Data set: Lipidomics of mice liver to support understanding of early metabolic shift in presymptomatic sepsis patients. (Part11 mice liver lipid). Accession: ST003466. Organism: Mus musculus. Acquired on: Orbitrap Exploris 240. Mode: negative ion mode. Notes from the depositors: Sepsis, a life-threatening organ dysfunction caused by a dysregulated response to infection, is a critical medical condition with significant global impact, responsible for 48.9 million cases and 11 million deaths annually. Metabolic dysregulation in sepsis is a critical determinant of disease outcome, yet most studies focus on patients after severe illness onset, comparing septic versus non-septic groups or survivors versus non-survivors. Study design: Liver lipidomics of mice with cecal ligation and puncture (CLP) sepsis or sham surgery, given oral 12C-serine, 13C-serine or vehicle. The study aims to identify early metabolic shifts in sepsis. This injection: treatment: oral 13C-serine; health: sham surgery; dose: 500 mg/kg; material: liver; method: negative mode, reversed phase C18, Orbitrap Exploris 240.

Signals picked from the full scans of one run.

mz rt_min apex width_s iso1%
1006.460 7.66 1.2e5 12 -
1066.493 7.66 7.2e4 5 -
986.529 7.66 6.7e4 5 -
1068.493 7.67 3.6e5 9 55
861.519 7.67 2.5e5 7 72
1130.463 7.67 1.9e5 8 51
990.481 7.67 1.9e5 13 64
938.474 7.67 1.6e5 14 -
829.192 7.67 1.5e5 7 66
1032.523 7.67 1.4e5 14 -
1017.486 7.67 1.3e5 13 -
1022.495 7.67 1.0e5 7 63
1084.468 7.67 9.7e4 14 102
1120.437 7.67 7.3e4 6 62
1199.454 7.67 6.9e4 9 -
793.168 7.68 3.5e5 7 55
928.505 7.68 1.7e5 10 47
918.542 7.68 1.3e5 14 -
949.502 7.68 1.3e5 14 -
820.187 7.68 1.2e5 5 54
944.488 7.68 9.5e4 14 88
1114.484 7.68 7.7e4 5 -
1080.458 7.68 7.5e4 5 -
996.495 7.68 6.8e4 5 -
902.112 7.69 4.5e5 5 70
235.926 7.69 3.0e5 3 -
1007.533 7.69 2.1e5 12 -
1006.524 7.69 1.9e5 10 -
892.085 7.69 1.7e5 4 67
239.903 7.69 1.3e5 3 -
688.492 7.69 1.2e5 8 42
1061.475 7.69 1.1e5 14 -
1136.482 7.70 1.0e5 10 57
1198.450 7.70 9.8e4 13 -
956.521 7.70 8.6e4 12 -
203.978 7.70 7.8e4 10 -
222.985 7.72 9.3e4 12 -
1058.467 7.72 7.8e4 11 -
495.244 7.72 7.7e4 37 -
258.952 7.72 6.9e4 20 -
